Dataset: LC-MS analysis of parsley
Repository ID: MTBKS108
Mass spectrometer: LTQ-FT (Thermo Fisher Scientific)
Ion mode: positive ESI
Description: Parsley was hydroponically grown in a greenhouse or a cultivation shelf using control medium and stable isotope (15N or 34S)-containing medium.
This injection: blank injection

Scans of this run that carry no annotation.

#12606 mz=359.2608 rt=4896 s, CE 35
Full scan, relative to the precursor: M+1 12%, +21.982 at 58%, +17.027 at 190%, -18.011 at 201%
| mz | RA |
| :--- | :--- |
| 251.220 | 18 |
| 323.110 | 6 |
| 341.183 | 100 |

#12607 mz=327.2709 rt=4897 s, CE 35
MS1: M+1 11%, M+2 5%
| mz | RA |
| :--- | :--- |
| 145.002 | 4 |
| 183.030 | 4 |
| 197.179 | 7 |
| 250.913 | 22 |
| 252.901 | 36 |
| 255.160 | 9 |
| 311.206 | 100 |

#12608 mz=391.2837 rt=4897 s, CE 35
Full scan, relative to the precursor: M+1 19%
| mz | RA |
| :--- | :--- |
| 127.854 | 8 |
| 148.968 | 100 |
| 150.027 | 47 |
| 166.975 | 38 |
| 239.304 | 7 |
| 279.150 | 31 |
| 280.041 | 17 |
| 294.103 | 7 |
| 296.277 | 6 |
| 332.018 | 8 |
| 343.294 | 12 |
| 357.194 | 25 |
| 374.231 | 72 |
| 375.172 | 13 |

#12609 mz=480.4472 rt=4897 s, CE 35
| mz | RA |
| :--- | :--- |
| 209.016 | 23 |
| 338.308 | 28 |
| 349.918 | 31 |
| 354.781 | 18 |
| 392.461 | 17 |
| 417.163 | 25 |
| 420.376 | 23 |
| 422.208 | 19 |
| 423.400 | 25 |
| 430.846 | 21 |
| 433.388 | 15 |
| 435.310 | 16 |
| 462.387 | 100 |
| 463.431 | 61 |

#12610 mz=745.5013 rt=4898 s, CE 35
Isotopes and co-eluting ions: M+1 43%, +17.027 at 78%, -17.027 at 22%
| mz | RA |
| :--- | :--- |
| 265.091 | 20 |
| 405.212 | 14 |
| 424.314 | 26 |
| 453.517 | 25 |
| 507.296 | 17 |
| 527.353 | 16 |
| 531.542 | 18 |
| 534.881 | 17 |
| 573.482 | 26 |
| 575.480 | 17 |
| 623.492 | 16 |
| 691.027 | 31 |
| 727.283 | 100 |
| 729.376 | 19 |

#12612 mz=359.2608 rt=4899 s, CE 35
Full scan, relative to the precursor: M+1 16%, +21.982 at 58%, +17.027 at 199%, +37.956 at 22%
| mz | RA |
| :--- | :--- |
| 247.237 | 4 |
| 251.295 | 8 |
| 265.249 | 9 |
| 341.173 | 100 |

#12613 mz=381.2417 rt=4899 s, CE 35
| mz | RA |
| :--- | :--- |
| 193.128 | 4 |
| 209.024 | 4 |
| 223.045 | 5 |
| 235.103 | 5 |
| 267.129 | 5 |
| 321.195 | 7 |
| 323.269 | 5 |
| 324.862 | 4 |
| 335.202 | 6 |
| 363.239 | 100 |

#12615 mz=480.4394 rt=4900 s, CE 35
| mz | RA |
| :--- | :--- |
| 173.013 | 14 |
| 318.150 | 14 |
| 322.399 | 23 |
| 335.338 | 23 |
| 419.417 | 22 |
| 420.336 | 45 |
| 421.508 | 22 |
| 425.317 | 17 |
| 437.270 | 16 |
| 439.365 | 16 |
| 444.251 | 21 |
| 444.975 | 44 |
| 462.341 | 100 |
| 463.166 | 28 |

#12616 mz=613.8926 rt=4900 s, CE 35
| mz | RA |
| :--- | :--- |
| 266.956 | 30 |
| 311.226 | 82 |
| 329.383 | 33 |
| 367.100 | 46 |
| 369.132 | 31 |
| 425.348 | 29 |
| 451.337 | 54 |
| 471.497 | 26 |
| 481.217 | 37 |
| 482.941 | 62 |
| 553.443 | 70 |
| 567.489 | 80 |
| 579.648 | 26 |
| 595.024 | 100 |

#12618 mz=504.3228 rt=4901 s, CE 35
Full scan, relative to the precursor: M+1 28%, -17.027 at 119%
| mz | RA |
| :--- | :--- |
| 487.127 | 100 |

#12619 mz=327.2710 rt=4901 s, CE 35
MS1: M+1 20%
| mz | RA |
| :--- | :--- |
| 250.154 | 9 |
| 282.121 | 4 |
| 292.282 | 4 |
| 310.153 | 100 |
| 311.115 | 6 |

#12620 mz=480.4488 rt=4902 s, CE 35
| mz | RA |
| :--- | :--- |
| 251.187 | 13 |
| 273.195 | 12 |
| 279.250 | 19 |
| 308.284 | 19 |
| 350.194 | 17 |
| 404.080 | 31 |
| 408.119 | 12 |
| 416.969 | 25 |
| 420.252 | 16 |
| 421.289 | 15 |
| 437.285 | 27 |
| 444.894 | 34 |
| 462.207 | 100 |
| 463.284 | 56 |

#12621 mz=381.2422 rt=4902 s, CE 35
| mz | RA |
| :--- | :--- |
| 209.121 | 4 |
| 293.142 | 5 |
| 321.316 | 7 |
| 323.340 | 6 |
| 363.183 | 100 |

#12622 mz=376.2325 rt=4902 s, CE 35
| mz | RA |
| :--- | :--- |
| 151.068 | 8 |
| 175.226 | 6 |
| 224.012 | 7 |
| 264.017 | 7 |
| 295.116 | 13 |
| 298.899 | 11 |
| 319.142 | 25 |
| 320.105 | 100 |
| 322.122 | 8 |
| 330.321 | 7 |
| 340.755 | 13 |
| 344.857 | 19 |
| 358.394 | 43 |
| 359.059 | 15 |

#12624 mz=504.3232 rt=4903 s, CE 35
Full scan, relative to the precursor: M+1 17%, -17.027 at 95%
| mz | RA |
| :--- | :--- |
| 487.135 | 100 |

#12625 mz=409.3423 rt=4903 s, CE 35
| mz | RA |
| :--- | :--- |
| 339.395 | 6 |
| 349.129 | 5 |
| 356.331 | 22 |
| 357.237 | 10 |
| 374.271 | 77 |
| 375.418 | 5 |
| 391.319 | 100 |
| 392.368 | 42 |

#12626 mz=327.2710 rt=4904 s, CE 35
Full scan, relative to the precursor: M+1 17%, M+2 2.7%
| mz | RA |
| :--- | :--- |
| 228.223 | 5 |
| 282.351 | 5 |
| 296.999 | 4 |
| 310.180 | 100 |
| 311.117 | 7 |

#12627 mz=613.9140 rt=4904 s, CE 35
| mz | RA |
| :--- | :--- |
| 251.013 | 30 |
| 267.027 | 29 |
| 309.143 | 64 |
| 323.076 | 32 |
| 365.285 | 27 |
| 409.353 | 50 |
| 427.336 | 29 |
| 439.070 | 31 |
| 536.294 | 56 |
| 539.273 | 89 |
| 553.266 | 100 |
| 555.310 | 41 |
| 564.513 | 46 |
| 594.982 | 75 |

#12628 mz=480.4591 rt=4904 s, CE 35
| mz | RA |
| :--- | :--- |
| 213.207 | 13 |
| 266.180 | 22 |
| 303.248 | 19 |
| 320.391 | 22 |
| 336.240 | 17 |
| 349.094 | 15 |
| 420.396 | 22 |
| 422.256 | 18 |
| 429.136 | 18 |
| 433.696 | 16 |
| 434.308 | 26 |
| 453.345 | 17 |
| 462.348 | 100 |
| 463.211 | 33 |

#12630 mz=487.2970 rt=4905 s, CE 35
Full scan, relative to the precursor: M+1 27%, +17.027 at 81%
| mz | RA |
| :--- | :--- |
| 375.197 | 41 |
| 431.184 | 100 |

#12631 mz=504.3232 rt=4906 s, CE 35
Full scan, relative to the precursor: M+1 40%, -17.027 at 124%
| mz | RA |
| :--- | :--- |
| 487.139 | 100 |

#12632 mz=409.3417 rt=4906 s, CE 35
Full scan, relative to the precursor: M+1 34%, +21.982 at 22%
| mz | RA |
| :--- | :--- |
| 339.377 | 7 |
| 356.338 | 22 |
| 357.356 | 10 |
| 374.281 | 73 |
| 391.337 | 100 |
| 392.377 | 46 |

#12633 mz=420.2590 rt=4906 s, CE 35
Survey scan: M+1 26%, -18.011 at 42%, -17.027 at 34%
| mz | RA |
| :--- | :--- |
| 139.083 | 19 |
| 140.929 | 16 |
| 311.048 | 16 |
| 340.066 | 21 |
| 357.219 | 17 |
| 358.241 | 16 |
| 362.127 | 23 |
| 363.410 | 18 |
| 384.113 | 16 |
| 385.031 | 100 |
| 389.336 | 28 |
| 401.204 | 22 |
| 402.353 | 97 |
| 403.291 | 38 |

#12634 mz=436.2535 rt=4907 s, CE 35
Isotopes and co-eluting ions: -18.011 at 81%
| mz | RA |
| :--- | :--- |
| 156.808 | 7 |
| 203.003 | 8 |
| 239.172 | 6 |
| 282.216 | 8 |
| 314.983 | 6 |
| 341.346 | 7 |
| 359.309 | 16 |
| 375.233 | 12 |
| 377.343 | 7 |
| 392.471 | 8 |
| 395.314 | 10 |
| 400.303 | 13 |
| 418.463 | 100 |
| 419.414 | 17 |

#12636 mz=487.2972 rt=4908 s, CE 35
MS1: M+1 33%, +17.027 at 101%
| mz | RA |
| :--- | :--- |
| 375.195 | 40 |
| 431.190 | 100 |

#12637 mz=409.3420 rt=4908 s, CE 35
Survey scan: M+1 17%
| mz | RA |
| :--- | :--- |
| 339.188 | 7 |
| 356.293 | 17 |
| 357.394 | 9 |
| 374.265 | 70 |
| 391.344 | 100 |
| 392.428 | 46 |

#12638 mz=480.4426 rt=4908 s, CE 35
| mz | RA |
| :--- | :--- |
| 280.113 | 14 |
| 320.222 | 25 |
| 337.198 | 18 |
| 362.425 | 20 |
| 363.167 | 23 |
| 379.373 | 18 |
| 392.442 | 19 |
| 417.164 | 15 |
| 420.196 | 32 |
| 426.104 | 15 |
| 444.370 | 31 |
| 445.169 | 23 |
| 462.368 | 100 |
| 463.351 | 52 |

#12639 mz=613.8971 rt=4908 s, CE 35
| mz | RA |
| :--- | :--- |
| 233.224 | 28 |
| 311.184 | 34 |
| 316.290 | 21 |
| 367.196 | 34 |
| 481.356 | 28 |
| 483.539 | 24 |
| 525.356 | 27 |
| 540.267 | 31 |
| 553.334 | 43 |
| 555.129 | 70 |
| 569.367 | 26 |
| 595.194 | 100 |
| 596.120 | 60 |
| 597.334 | 21 |

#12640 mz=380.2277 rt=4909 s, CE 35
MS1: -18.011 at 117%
| mz | RA |
| :--- | :--- |
| 176.896 | 8 |
| 192.152 | 10 |
| 267.963 | 9 |
| 270.074 | 9 |
| 280.075 | 13 |
| 287.201 | 10 |
| 320.215 | 16 |
| 321.103 | 22 |
| 322.151 | 23 |
| 323.107 | 11 |
| 328.242 | 17 |
| 344.339 | 26 |
| 362.187 | 100 |
| 363.141 | 38 |

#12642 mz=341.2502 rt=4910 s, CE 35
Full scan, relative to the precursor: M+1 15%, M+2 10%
| mz | RA |
| :--- | :--- |
| 120.966 | 4 |
| 135.091 | 5 |
| 247.180 | 7 |
| 323.238 | 100 |

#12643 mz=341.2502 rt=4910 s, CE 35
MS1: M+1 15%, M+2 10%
| mz | RA |
| :--- | :--- |
| 307.162 | 9 |
| 324.677 | 13 |
| 325.302 | 100 |

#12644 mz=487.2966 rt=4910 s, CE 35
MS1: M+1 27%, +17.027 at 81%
| mz | RA |
| :--- | :--- |
| 375.186 | 42 |
| 431.200 | 100 |

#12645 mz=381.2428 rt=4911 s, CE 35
| mz | RA |
| :--- | :--- |
| 263.138 | 8 |
| 321.262 | 6 |
| 323.224 | 6 |
| 337.415 | 7 |
| 363.211 | 100 |

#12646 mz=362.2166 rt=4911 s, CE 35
| mz | RA |
| :--- | :--- |
| 128.959 | 20 |
| 162.192 | 17 |
| 255.259 | 27 |
| 290.293 | 19 |
| 293.003 | 15 |
| 299.312 | 23 |
| 304.152 | 28 |
| 308.310 | 30 |
| 318.800 | 21 |
| 325.136 | 19 |
| 327.242 | 40 |
| 343.697 | 64 |
| 344.388 | 100 |
| 345.192 | 62 |

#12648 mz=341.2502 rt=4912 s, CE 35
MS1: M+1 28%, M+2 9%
| mz | RA |
| :--- | :--- |
| 135.078 | 4 |
| 247.166 | 6 |
| 323.255 | 100 |

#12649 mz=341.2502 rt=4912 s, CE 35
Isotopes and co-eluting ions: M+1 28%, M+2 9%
| mz | RA |
| :--- | :--- |
| 307.239 | 5 |
| 325.227 | 100 |

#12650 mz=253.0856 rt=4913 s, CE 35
| mz | RA |
| :--- | :--- |
| 123.099 | 7 |
| 128.975 | 15 |
| 135.065 | 5 |
| 137.051 | 8 |
| 151.018 | 100 |
| 167.008 | 7 |
| 193.244 | 8 |
| 197.085 | 16 |
| 207.261 | 6 |
| 208.231 | 5 |
| 217.170 | 19 |
| 235.185 | 35 |
| 238.100 | 12 |

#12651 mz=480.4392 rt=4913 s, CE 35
| mz | RA |
| :--- | :--- |
| 215.166 | 24 |
| 237.022 | 29 |
| 281.265 | 26 |
| 378.318 | 30 |
| 392.239 | 23 |
| 393.469 | 56 |
| 398.820 | 24 |
| 413.135 | 25 |
| 416.509 | 35 |
| 420.216 | 26 |
| 430.793 | 83 |
| 434.452 | 57 |
| 452.100 | 25 |
| 461.804 | 100 |

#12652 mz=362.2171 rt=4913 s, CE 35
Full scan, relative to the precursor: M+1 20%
| mz | RA |
| :--- | :--- |
| 132.964 | 14 |
| 137.080 | 10 |
| 153.068 | 13 |
| 193.200 | 14 |
| 222.992 | 14 |
| 241.097 | 12 |
| 265.942 | 15 |
| 284.973 | 23 |
| 299.934 | 8 |
| 304.362 | 10 |
| 326.050 | 9 |
| 327.077 | 9 |
| 344.228 | 100 |
| 345.054 | 45 |

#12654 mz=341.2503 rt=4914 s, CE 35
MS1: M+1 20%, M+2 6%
| mz | RA |
| :--- | :--- |
| 135.061 | 4 |
| 323.206 | 100 |

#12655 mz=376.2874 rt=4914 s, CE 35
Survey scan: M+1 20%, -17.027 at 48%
| mz | RA |
| :--- | :--- |
| 130.970 | 11 |
| 188.860 | 10 |
| 262.859 | 10 |
| 264.149 | 28 |
| 268.945 | 11 |
| 277.693 | 19 |
| 281.102 | 14 |
| 318.157 | 9 |
| 320.078 | 100 |
| 330.323 | 10 |
| 341.152 | 13 |
| 345.019 | 10 |
| 358.046 | 100 |
| 359.024 | 87 |

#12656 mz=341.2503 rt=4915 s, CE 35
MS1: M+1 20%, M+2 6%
| mz | RA |
| :--- | :--- |
| 307.287 | 7 |
| 325.216 | 100 |

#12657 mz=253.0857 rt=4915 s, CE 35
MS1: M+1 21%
| mz | RA |
| :--- | :--- |
| 128.877 | 8 |
| 150.923 | 100 |
| 151.982 | 6 |
| 177.041 | 7 |
| 179.218 | 7 |
| 185.082 | 6 |
| 192.939 | 7 |
| 197.225 | 18 |
| 211.115 | 7 |
| 217.160 | 11 |
| 225.068 | 26 |
| 234.116 | 8 |
| 235.129 | 54 |
| 238.050 | 19 |

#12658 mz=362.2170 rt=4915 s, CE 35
| mz | RA |
| :--- | :--- |
| 232.227 | 11 |
| 255.134 | 15 |
| 281.115 | 14 |
| 295.192 | 26 |
| 312.093 | 8 |
| 316.379 | 23 |
| 319.171 | 9 |
| 326.166 | 17 |
| 327.083 | 18 |
| 331.311 | 10 |
| 332.271 | 8 |
| 343.259 | 20 |
| 344.201 | 100 |
| 344.976 | 11 |

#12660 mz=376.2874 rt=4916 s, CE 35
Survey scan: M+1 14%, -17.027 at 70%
| mz | RA |
| :--- | :--- |
| 112.957 | 11 |
| 123.064 | 9 |
| 128.916 | 13 |
| 182.894 | 13 |
| 196.874 | 9 |
| 226.025 | 100 |
| 289.348 | 12 |
| 318.375 | 10 |
| 319.289 | 61 |
| 320.087 | 100 |
| 340.267 | 12 |
| 341.082 | 58 |
| 345.367 | 10 |
| 353.889 | 24 |

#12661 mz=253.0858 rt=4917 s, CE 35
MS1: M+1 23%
| mz | RA |
| :--- | :--- |
| 128.966 | 15 |
| 150.979 | 100 |
| 161.123 | 4 |
| 167.053 | 5 |
| 169.165 | 5 |
| 195.166 | 15 |
| 197.062 | 10 |
| 207.140 | 12 |
| 209.991 | 4 |
| 211.145 | 5 |
| 216.994 | 9 |
| 225.107 | 10 |
| 235.049 | 48 |
| 238.132 | 13 |

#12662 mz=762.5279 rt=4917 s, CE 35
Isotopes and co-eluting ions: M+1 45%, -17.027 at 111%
| mz | RA |
| :--- | :--- |
| 331.209 | 25 |
| 332.182 | 21 |
| 373.209 | 19 |
| 376.303 | 42 |
| 465.193 | 31 |
| 480.222 | 29 |
| 482.198 | 23 |
| 496.958 | 26 |
| 575.499 | 41 |
| 622.282 | 27 |
| 674.853 | 21 |
| 717.933 | 100 |
| 720.717 | 49 |
| 726.626 | 24 |

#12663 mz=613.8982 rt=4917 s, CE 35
| mz | RA |
| :--- | :--- |
| 255.083 | 52 |
| 258.183 | 37 |
| 295.158 | 34 |
| 311.115 | 56 |
| 324.976 | 28 |
| 351.386 | 32 |
| 367.357 | 74 |
| 522.578 | 28 |
| 525.588 | 53 |
| 553.329 | 58 |
| 555.306 | 36 |
| 557.123 | 35 |
| 595.422 | 100 |
| 596.640 | 47 |

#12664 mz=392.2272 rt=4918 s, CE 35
| mz | RA |
| :--- | :--- |
| 148.978 | 100 |
| 149.983 | 52 |
| 166.934 | 14 |
| 260.328 | 12 |
| 261.040 | 13 |
| 263.106 | 6 |
| 279.326 | 25 |
| 280.124 | 10 |
| 342.011 | 7 |
| 348.266 | 11 |
| 356.197 | 7 |
| 357.036 | 25 |
| 362.004 | 6 |
| 364.213 | 9 |

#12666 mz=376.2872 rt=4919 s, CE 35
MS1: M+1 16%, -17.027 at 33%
| mz | RA |
| :--- | :--- |
| 154.851 | 7 |
| 157.047 | 11 |
| 193.990 | 8 |
| 218.882 | 12 |
| 226.207 | 27 |
| 292.997 | 7 |
| 318.293 | 10 |
| 320.124 | 89 |
| 340.069 | 21 |
| 341.206 | 35 |
| 344.920 | 26 |
| 353.094 | 24 |
| 358.377 | 100 |
| 359.111 | 86 |

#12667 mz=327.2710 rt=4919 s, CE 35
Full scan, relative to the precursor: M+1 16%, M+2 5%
| mz | RA |
| :--- | :--- |
| 98.911 | 4 |
| 158.835 | 4 |
| 175.006 | 12 |
| 176.955 | 4 |
| 250.934 | 23 |
| 252.973 | 35 |
| 255.157 | 14 |
| 265.230 | 5 |
| 283.030 | 10 |
| 293.136 | 7 |
| 297.373 | 6 |
| 311.167 | 100 |

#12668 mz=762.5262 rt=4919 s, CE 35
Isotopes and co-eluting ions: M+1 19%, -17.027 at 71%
| mz | RA |
| :--- | :--- |
| 329.216 | 46 |
| 332.245 | 79 |
| 348.284 | 28 |
| 383.208 | 71 |
| 502.518 | 31 |
| 505.296 | 35 |
| 515.463 | 44 |
| 551.201 | 27 |
| 682.485 | 42 |
| 702.191 | 26 |
| 704.693 | 67 |
| 716.099 | 28 |
| 738.976 | 29 |
| 744.518 | 100 |

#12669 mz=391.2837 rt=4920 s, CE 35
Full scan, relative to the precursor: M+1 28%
| mz | RA |
| :--- | :--- |
| 148.980 | 100 |
| 149.923 | 34 |
| 166.978 | 18 |
| 168.006 | 9 |
| 215.127 | 9 |
| 261.172 | 23 |
| 278.866 | 25 |
| 279.980 | 17 |
| 335.052 | 9 |
| 339.295 | 12 |
| 351.334 | 14 |
| 364.261 | 31 |
| 374.385 | 54 |
| 375.435 | 28 |

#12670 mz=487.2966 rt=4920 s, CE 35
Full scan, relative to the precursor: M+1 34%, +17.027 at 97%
| mz | RA |
| :--- | :--- |
| 375.219 | 23 |
| 376.225 | 29 |
| 431.290 | 27 |
| 432.181 | 100 |
| 452.528 | 4 |
| 453.221 | 7 |
| 470.515 | 9 |

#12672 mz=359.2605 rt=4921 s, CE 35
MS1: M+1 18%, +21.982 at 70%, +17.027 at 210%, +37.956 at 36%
| mz | RA |
| :--- | :--- |
| 121.075 | 5 |
| 146.830 | 6 |
| 247.161 | 9 |
| 248.934 | 5 |
| 251.252 | 10 |
| 265.271 | 5 |
| 318.140 | 4 |
| 322.967 | 4 |
| 323.939 | 5 |
| 327.252 | 5 |
| 341.149 | 100 |
| 341.771 | 13 |

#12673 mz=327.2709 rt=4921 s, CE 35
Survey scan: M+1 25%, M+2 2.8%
| mz | RA |
| :--- | :--- |
| 123.046 | 4 |
| 175.066 | 7 |
| 177.001 | 5 |
| 183.035 | 4 |
| 215.224 | 4 |
| 250.948 | 21 |
| 252.952 | 35 |
| 255.088 | 10 |
| 269.053 | 6 |
| 293.183 | 6 |
| 311.255 | 100 |

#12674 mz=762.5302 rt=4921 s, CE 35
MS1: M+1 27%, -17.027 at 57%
| mz | RA |
| :--- | :--- |
| 309.317 | 44 |
| 415.789 | 31 |
| 546.049 | 54 |
| 589.712 | 35 |
| 624.818 | 74 |
| 662.786 | 100 |
| 700.152 | 47 |
| 724.719 | 48 |
| 726.711 | 46 |
| 728.528 | 36 |
| 734.210 | 39 |
| 739.094 | 53 |
| 744.443 | 87 |
| 745.178 | 38 |

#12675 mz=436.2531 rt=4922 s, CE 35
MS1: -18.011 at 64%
| mz | RA |
| :--- | :--- |
| 276.276 | 12 |
| 296.236 | 10 |
| 310.189 | 9 |
| 338.012 | 10 |
| 347.080 | 19 |
| 361.380 | 12 |
| 376.231 | 30 |
| 378.382 | 16 |
| 395.022 | 12 |
| 400.446 | 27 |
| 402.345 | 8 |
| 404.896 | 20 |
| 418.111 | 100 |
| 418.769 | 61 |

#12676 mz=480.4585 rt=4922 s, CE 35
| mz | RA |
| :--- | :--- |
| 181.114 | 25 |
| 214.831 | 25 |
| 251.894 | 19 |
| 297.947 | 22 |
| 309.343 | 21 |
| 328.974 | 20 |
| 351.390 | 35 |
| 412.965 | 34 |
| 418.170 | 22 |
| 420.453 | 79 |
| 421.323 | 22 |
| 444.775 | 35 |
| 462.339 | 90 |
| 463.257 | 100 |

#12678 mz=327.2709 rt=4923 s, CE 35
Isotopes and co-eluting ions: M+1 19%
| mz | RA |
| :--- | :--- |
| 108.977 | 5 |
| 123.002 | 8 |
| 175.026 | 11 |
| 176.965 | 7 |
| 198.979 | 7 |
| 251.023 | 30 |
| 252.912 | 43 |
| 255.085 | 10 |
| 287.767 | 8 |
| 311.270 | 100 |
| 312.286 | 5 |

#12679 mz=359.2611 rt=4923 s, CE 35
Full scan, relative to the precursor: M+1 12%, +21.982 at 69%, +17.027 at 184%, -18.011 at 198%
| mz | RA |
| :--- | :--- |
| 251.272 | 14 |
| 255.106 | 5 |
| 315.281 | 5 |
| 323.379 | 5 |
| 341.277 | 100 |

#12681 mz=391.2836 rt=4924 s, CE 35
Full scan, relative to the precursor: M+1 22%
| mz | RA |
| :--- | :--- |
| 149.010 | 100 |
| 150.022 | 64 |
| 166.902 | 11 |
| 261.898 | 8 |
| 278.891 | 22 |
| 280.096 | 39 |
| 292.213 | 9 |
| 314.796 | 9 |
| 330.389 | 8 |
| 357.244 | 9 |
| 364.430 | 10 |
| 374.252 | 30 |
| 375.030 | 17 |
| 375.780 | 10 |

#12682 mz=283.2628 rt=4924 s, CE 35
| mz | RA |
| :--- | :--- |
| 94.878 | 17 |
| 109.115 | 16 |
| 122.972 | 8 |
| 129.036 | 7 |
| 135.027 | 12 |
| 149.124 | 9 |
| 151.166 | 9 |
| 163.137 | 8 |
| 165.121 | 8 |
| 177.224 | 7 |
| 227.087 | 9 |
| 247.263 | 39 |
| 265.225 | 100 |
| 267.136 | 14 |

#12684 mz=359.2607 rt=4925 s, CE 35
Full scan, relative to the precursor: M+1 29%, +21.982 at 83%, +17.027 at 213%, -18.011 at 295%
| mz | RA |
| :--- | :--- |
| 251.254 | 7 |
| 265.266 | 12 |
| 323.344 | 8 |
| 341.318 | 100 |

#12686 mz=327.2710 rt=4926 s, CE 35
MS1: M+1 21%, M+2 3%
| mz | RA |
| :--- | :--- |
| 250.251 | 6 |
| 282.092 | 7 |
| 292.310 | 5 |
| 310.218 | 100 |
| 311.131 | 4 |

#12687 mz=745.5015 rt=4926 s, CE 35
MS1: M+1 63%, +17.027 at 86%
| mz | RA |
| :--- | :--- |
| 311.092 | 37 |
| 315.160 | 24 |
| 501.178 | 22 |
| 570.869 | 37 |
| 573.524 | 45 |
| 587.372 | 30 |
| 589.746 | 43 |
| 615.328 | 30 |
| 669.283 | 31 |
| 699.397 | 51 |
| 704.078 | 33 |
| 709.772 | 23 |
| 727.172 | 100 |
| 728.813 | 29 |

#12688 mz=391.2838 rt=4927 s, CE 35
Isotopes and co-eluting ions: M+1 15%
| mz | RA |
| :--- | :--- |
| 148.936 | 100 |
| 149.959 | 69 |
| 163.014 | 8 |
| 166.919 | 19 |
| 237.091 | 11 |
| 279.046 | 39 |
| 280.319 | 22 |
| 329.255 | 13 |
| 332.301 | 10 |
| 334.135 | 9 |
| 343.221 | 16 |
| 357.184 | 21 |
| 374.436 | 95 |
| 375.265 | 22 |

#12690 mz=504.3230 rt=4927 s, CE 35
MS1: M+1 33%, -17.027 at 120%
| mz | RA |
| :--- | :--- |
| 486.654 | 19 |
| 487.268 | 100 |

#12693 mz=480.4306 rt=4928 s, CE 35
| mz | RA |
| :--- | :--- |
| 184.042 | 9 |
| 195.057 | 16 |
| 209.210 | 15 |
| 296.043 | 18 |
| 325.176 | 12 |
| 349.342 | 29 |
| 375.012 | 14 |
| 393.321 | 9 |
| 403.492 | 10 |
| 422.236 | 13 |
| 436.332 | 9 |
| 445.693 | 12 |
| 462.274 | 100 |
| 463.199 | 17 |

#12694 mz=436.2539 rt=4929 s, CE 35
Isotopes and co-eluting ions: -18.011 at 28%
| mz | RA |
| :--- | :--- |
| 127.031 | 30 |
| 135.089 | 27 |
| 171.161 | 39 |
| 214.090 | 31 |
| 266.147 | 27 |
| 278.324 | 28 |
| 320.091 | 68 |
| 362.950 | 26 |
| 376.371 | 100 |
| 395.103 | 96 |
| 399.309 | 25 |
| 404.062 | 36 |
| 405.181 | 27 |
| 419.358 | 44 |

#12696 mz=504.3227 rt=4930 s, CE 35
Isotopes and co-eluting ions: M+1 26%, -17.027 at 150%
| mz | RA |
| :--- | :--- |
| 487.237 | 100 |

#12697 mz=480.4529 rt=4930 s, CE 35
| mz | RA |
| :--- | :--- |
| 146.905 | 16 |
| 295.730 | 24 |
| 310.169 | 16 |
| 320.222 | 14 |
| 327.200 | 14 |
| 333.220 | 12 |
| 406.484 | 20 |
| 420.472 | 18 |
| 422.384 | 18 |
| 423.234 | 14 |
| 438.755 | 13 |
| 444.295 | 43 |
| 462.262 | 100 |
| 463.256 | 57 |

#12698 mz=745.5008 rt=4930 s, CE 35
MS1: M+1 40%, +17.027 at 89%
| mz | RA |
| :--- | :--- |
| 353.427 | 24 |
| 383.385 | 25 |
| 413.230 | 28 |
| 449.320 | 22 |
| 465.343 | 25 |
| 493.656 | 24 |
| 499.032 | 25 |
| 547.595 | 38 |
| 573.562 | 55 |
| 603.435 | 32 |
| 639.884 | 23 |
| 677.929 | 34 |
| 700.461 | 27 |
| 727.378 | 100 |

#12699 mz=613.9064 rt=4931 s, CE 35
| mz | RA |
| :--- | :--- |
| 237.026 | 14 |
| 292.005 | 13 |
| 311.269 | 15 |
| 313.058 | 19 |
| 349.332 | 14 |
| 438.978 | 25 |
| 549.487 | 16 |
| 553.476 | 29 |
| 555.182 | 35 |
| 566.314 | 13 |
| 569.063 | 21 |
| 583.690 | 17 |
| 595.414 | 100 |
| 596.270 | 31 |

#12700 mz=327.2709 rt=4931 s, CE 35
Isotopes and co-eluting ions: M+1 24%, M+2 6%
| mz | RA |
| :--- | :--- |
| 214.103 | 5 |
| 250.085 | 10 |
| 282.128 | 4 |
| 292.249 | 5 |
| 310.198 | 100 |
| 311.228 | 8 |

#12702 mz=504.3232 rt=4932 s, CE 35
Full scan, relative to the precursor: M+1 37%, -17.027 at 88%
| mz | RA |
| :--- | :--- |
| 487.170 | 100 |

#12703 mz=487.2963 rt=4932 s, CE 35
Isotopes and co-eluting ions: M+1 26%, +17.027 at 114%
| mz | RA |
| :--- | :--- |
| 375.153 | 41 |
| 431.199 | 100 |

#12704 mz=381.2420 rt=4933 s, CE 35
| mz | RA |
| :--- | :--- |
| 237.034 | 7 |
| 321.244 | 7 |
| 323.188 | 18 |
| 345.221 | 6 |
| 363.321 | 100 |

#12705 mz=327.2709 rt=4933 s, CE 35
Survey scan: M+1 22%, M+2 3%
| mz | RA |
| :--- | :--- |
| 250.097 | 8 |
| 282.191 | 5 |
| 292.137 | 6 |
| 310.164 | 100 |
| 311.069 | 7 |

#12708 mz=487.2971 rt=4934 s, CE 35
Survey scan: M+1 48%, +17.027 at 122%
| mz | RA |
| :--- | :--- |
| 375.230 | 43 |
| 431.156 | 100 |
| 469.520 | 5 |

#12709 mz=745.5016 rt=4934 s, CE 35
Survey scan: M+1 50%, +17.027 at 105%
| mz | RA |
| :--- | :--- |
| 397.088 | 56 |
| 411.050 | 75 |
| 412.960 | 49 |
| 425.368 | 65 |
| 441.231 | 40 |
| 471.467 | 55 |
| 557.450 | 39 |
| 587.755 | 42 |
| 634.472 | 47 |
| 683.601 | 48 |
| 701.441 | 48 |
| 710.987 | 45 |
| 727.126 | 71 |
| 727.729 | 100 |

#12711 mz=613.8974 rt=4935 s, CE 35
| mz | RA |
| :--- | :--- |
| 309.112 | 56 |
| 339.339 | 49 |
| 347.424 | 58 |
| 353.035 | 46 |
| 356.111 | 62 |
| 367.224 | 52 |
| 383.112 | 39 |
| 455.145 | 60 |
| 483.217 | 56 |
| 508.039 | 40 |
| 539.110 | 39 |
| 553.276 | 44 |
| 595.264 | 100 |
| 596.313 | 82 |

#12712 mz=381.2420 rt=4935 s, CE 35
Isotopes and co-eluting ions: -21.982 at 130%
| mz | RA |
| :--- | :--- |
| 293.148 | 9 |
| 321.153 | 4 |
| 323.115 | 10 |
| 345.283 | 4 |
| 363.327 | 100 |

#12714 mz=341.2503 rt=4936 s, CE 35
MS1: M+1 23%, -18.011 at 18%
| mz | RA |
| :--- | :--- |
| 135.005 | 4 |
| 247.285 | 6 |
| 323.243 | 100 |

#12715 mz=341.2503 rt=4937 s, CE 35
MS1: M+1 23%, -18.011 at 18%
| mz | RA |
| :--- | :--- |
| 307.260 | 8 |
| 325.225 | 100 |

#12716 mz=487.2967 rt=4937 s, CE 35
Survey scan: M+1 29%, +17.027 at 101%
| mz | RA |
| :--- | :--- |
| 375.251 | 42 |
| 431.148 | 100 |

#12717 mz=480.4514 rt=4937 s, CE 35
| mz | RA |
| :--- | :--- |
| 217.240 | 23 |
| 293.099 | 19 |
| 320.353 | 16 |
| 336.067 | 22 |
| 341.288 | 17 |
| 348.721 | 30 |
| 380.925 | 21 |
| 419.882 | 33 |
| 420.856 | 38 |
| 431.309 | 18 |
| 439.327 | 26 |
| 444.373 | 21 |
| 462.267 | 56 |
| 463.212 | 100 |

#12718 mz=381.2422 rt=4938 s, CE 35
| mz | RA |
| :--- | :--- |
| 209.020 | 6 |
| 307.078 | 6 |
| 321.121 | 7 |
| 323.263 | 11 |
| 335.102 | 6 |
| 363.253 | 100 |

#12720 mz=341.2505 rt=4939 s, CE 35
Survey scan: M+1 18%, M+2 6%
| mz | RA |
| :--- | :--- |
| 247.280 | 5 |
| 323.212 | 100 |

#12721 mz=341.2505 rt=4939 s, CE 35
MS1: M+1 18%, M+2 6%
| mz | RA |
| :--- | :--- |
| 307.197 | 6 |
| 325.216 | 100 |

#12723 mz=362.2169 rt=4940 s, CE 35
| mz | RA |
| :--- | :--- |
| 122.025 | 10 |
| 169.010 | 12 |
| 180.912 | 10 |
| 223.223 | 15 |
| 235.043 | 10 |
| 255.010 | 9 |
| 301.817 | 13 |
| 303.891 | 8 |
| 305.332 | 20 |
| 309.251 | 10 |
| 318.735 | 11 |
| 327.292 | 16 |
| 344.254 | 100 |
| 345.265 | 55 |
